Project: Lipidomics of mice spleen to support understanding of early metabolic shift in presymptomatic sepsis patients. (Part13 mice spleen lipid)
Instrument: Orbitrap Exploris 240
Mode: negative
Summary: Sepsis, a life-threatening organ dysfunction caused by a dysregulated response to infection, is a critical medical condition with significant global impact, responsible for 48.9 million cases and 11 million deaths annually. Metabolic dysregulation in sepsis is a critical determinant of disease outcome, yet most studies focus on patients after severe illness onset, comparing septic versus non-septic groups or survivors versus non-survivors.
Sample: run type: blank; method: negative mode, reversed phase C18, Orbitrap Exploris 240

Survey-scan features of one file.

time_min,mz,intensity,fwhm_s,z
10.94,687.774,3.4e4,30,-
10.95,728.812,2.2e4,7,-
10.96,564.829,3.3e4,25,-
10.96,246.853,2.1e4,17,-
10.97,836.779,2.7e4,17,-
11.00,203.060,2.5e4,12,-
11.01,644.787,2.9e4,78,-
11.01,247.840,2.5e4,36,-
11.02,410.898,2.1e4,17,-
11.03,569.846,2.2e4,16,-
11.04,280.825,3.6e4,77,-
11.04,388.874,3.5e4,82,-
11.04,306.859,2.5e4,16,-
11.04,298.156,2.4e4,48,-
11.04,219.950,2.3e4,53,-
11.04,551.800,2.1e4,17,-
11.06,306.909,2.1e4,13,-
11.07,305.216,2.5e4,5,-
11.07,774.746,2.3e4,16,-
11.07,258.819,2.1e4,11,-
11.08,712.774,3.1e4,52,-
11.08,500.845,2.8e4,9,-
11.08,770.796,2.6e4,5,-
11.09,588.820,2.6e4,25,-
11.11,370.886,2.5e4,32,-
11.12,506.132,2.7e4,6,-
11.12,211.831,2.1e4,5,-
11.13,393.172,3.0e4,9,-
11.13,277.821,2.5e4,13,-
11.13,790.781,2.2e4,9,-
11.13,576.174,2.1e4,15,-
11.14,525.866,2.8e4,38,-
11.14,780.760,2.5e4,15,-
11.15,544.841,2.1e4,9,-
11.17,436.816,2.2e4,17,-
11.18,227.796,5.8e4,3,-
11.18,262.857,2.4e4,31,-
11.19,432.857,2.7e4,16,-
11.19,562.817,2.2e4,13,-
11.21,565.281,3.3e4,18,-
11.21,488.828,2.5e4,9,-
11.21,250.980,2.3e4,7,-
11.21,213.870,2.2e4,27,-
11.22,309.174,2.4e4,41,-
11.22,246.965,2.2e4,9,-
11.24,495.845,3.1e4,15,-
11.24,482.811,3.1e4,10,-
11.24,566.775,2.9e4,4,-
11.24,550.797,2.8e4,5,-
11.24,233.930,2.2e4,9,-
11.24,585.821,2.2e4,11,-
11.26,517.112,2.8e4,38,-
11.26,273.918,2.6e4,44,-
11.27,343.910,2.8e4,11,-
11.27,690.777,2.2e4,13,-
11.27,656.808,2.1e4,9,-
11.27,631.818,2.1e4,9,-
11.28,354.913,2.3e4,84,-
11.30,211.949,2.1e4,9,-
11.30,519.850,2.1e4,5,-
11.32,616.840,2.5e4,33,-
11.32,311.875,2.4e4,9,-
11.32,692.777,2.2e4,9,-
11.33,836.778,2.7e4,6,-
11.36,568.831,2.6e4,7,-
11.36,201.822,2.5e4,27,-
11.36,441.892,2.4e4,12,-
11.36,328.904,2.3e4,3,-
11.36,280.941,2.1e4,21,-
11.37,322.873,2.3e4,43,-
11.38,433.871,4.9e4,24,-
11.38,299.905,2.3e4,19,-
11.38,324.882,2.2e4,18,-
11.39,427.858,4.3e4,15,-
11.39,234.761,3.2e4,41,-
11.39,550.799,3.1e4,4,-
11.39,323.900,2.3e4,25,-
11.39,211.949,2.2e4,9,-
11.40,206.966,2.5e4,9,-
11.40,500.844,2.3e4,21,-
11.42,326.904,3.3e4,33,-
11.43,696.794,2.7e4,76,-
11.43,564.829,2.4e4,10,-
11.44,329.085,2.9e4,9,-
11.44,514.833,2.7e4,5,-
11.44,304.903,2.7e4,75,-
11.44,284.899,2.5e4,31,-
11.44,755.761,2.3e4,9,-
11.45,576.802,3.7e4,37,-
11.45,541.839,2.3e4,11,-
11.47,631.818,2.2e4,9,-
11.47,223.848,2.1e4,21,-
11.47,248.849,2.1e4,16,-
11.50,436.816,2.4e4,7,-
11.50,677.748,2.3e4,7,-
11.51,257.956,2.5e4,25,-
11.51,476.852,2.1e4,5,-
11.53,393.171,2.3e4,15,-
11.53,790.782,2.1e4,8,-
11.55,508.816,2.5e4,12,-
11.55,692.779,2.4e4,8,-
11.56,279.857,3.1e4,8,-
11.56,410.812,2.2e4,15,-
11.57,492.831,3.5e4,25,-
11.57,687.774,2.8e4,39,-
11.57,530.867,2.3e4,13,-
11.57,587.835,2.1e4,8,-
11.58,379.935,2.2e4,15,-
11.59,634.760,3.0e4,5,-
11.59,439.888,2.5e4,19,-
11.60,206.966,2.4e4,6,-
11.60,441.892,2.3e4,45,-
11.61,230.766,3.2e4,46,-
11.61,255.770,2.4e4,20,-
11.61,381.859,2.4e4,19,-
11.61,460.876,2.4e4,5,-
11.63,328.881,3.1e4,21,-
11.63,218.982,2.3e4,19,-
11.63,212.929,2.3e4,17,-
11.63,306.909,2.3e4,17,-
11.64,500.845,2.4e4,10,-
11.65,432.857,2.4e4,45,-
11.66,671.798,2.2e4,5,-
11.67,374.846,2.5e4,5,-
11.67,424.843,2.1e4,15,-
11.68,514.164,2.5e4,29,-
11.69,784.767,2.5e4,4,-
11.70,541.839,2.7e4,11,-
11.72,305.927,4.1e4,66,-
11.72,247.840,2.4e4,15,-
11.72,634.762,2.2e4,13,-
11.74,291.884,2.9e4,29,-
11.74,281.854,2.3e4,9,-
11.74,429.877,2.3e4,4,-
11.75,564.830,2.6e4,9,-
11.76,574.177,3.1e4,75,-
11.76,211.949,2.1e4,30,-
11.77,650.800,3.0e4,14,-
11.78,625.803,3.4e4,84,-
11.78,551.799,2.1e4,7,-
11.79,582.880,3.0e4,17,-
11.81,304.903,2.5e4,52,-
11.81,712.777,2.3e4,5,-
11.83,582.820,3.2e4,16,-
11.84,309.895,2.7e4,50,-
11.84,504.865,2.2e4,6,-
11.86,393.172,2.8e4,21,-
11.86,452.863,2.2e4,9,-
11.86,232.922,2.2e4,7,-
11.87,560.819,4.4e4,27,-
11.87,265.904,2.8e4,8,-
11.87,222.028,2.7e4,13,-
11.87,275.906,2.5e4,74,-
11.87,206.966,2.3e4,15,-
11.87,354.913,2.1e4,31,-
11.88,274.960,5.3e4,5,-
11.88,212.911,5.1e4,7,-
11.88,225.799,5.0e4,3,-
11.88,320.875,3.4e4,18,-
11.88,379.936,3.2e4,5,-
11.88,211.831,3.1e4,45,-
11.88,429.877,3.1e4,5,-
11.88,452.845,2.9e4,27,-
11.88,439.888,2.8e4,37,-
11.88,626.253,2.7e4,31,-
11.88,342.825,2.5e4,7,-
11.88,233.931,2.4e4,4,-
11.88,576.175,2.3e4,4,-
11.91,588.820,3.1e4,17,-
11.91,299.905,2.7e4,6,-
11.91,564.830,2.5e4,18,-
11.91,541.839,2.4e4,11,-
11.91,223.848,2.1e4,15,-
11.91,302.899,2.1e4,7,-
11.92,764.780,2.3e4,7,-
11.92,264.874,2.2e4,7,-
11.92,203.060,2.1e4,10,-
11.94,218.982,2.5e4,11,-
11.95,370.886,2.8e4,33,-
11.95,248.849,2.7e4,26,-
11.95,560.886,2.4e4,21,-
11.95,526.849,2.4e4,5,-
11.96,214.783,2.9e4,88,-
11.96,379.156,2.6e4,61,-
11.98,525.866,3.0e4,63,-
11.98,690.777,2.4e4,11,-
11.98,212.947,2.2e4,19,-
11.98,256.822,2.2e4,9,-
11.99,293.884,5.5e4,4,-
11.99,342.825,4.4e4,3,-
11.99,262.857,4.3e4,3,-
11.99,522.195,3.6e4,7,-
11.99,233.915,3.6e4,3,-
11.99,359.973,3.1e4,15,-
11.99,306.859,2.9e4,29,-
11.99,550.797,2.7e4,9,-
11.99,323.900,2.3e4,29,-
11.99,213.873,2.3e4,5,-
11.99,420.068,2.1e4,23,-
12.00,686.771,2.1e4,19,-
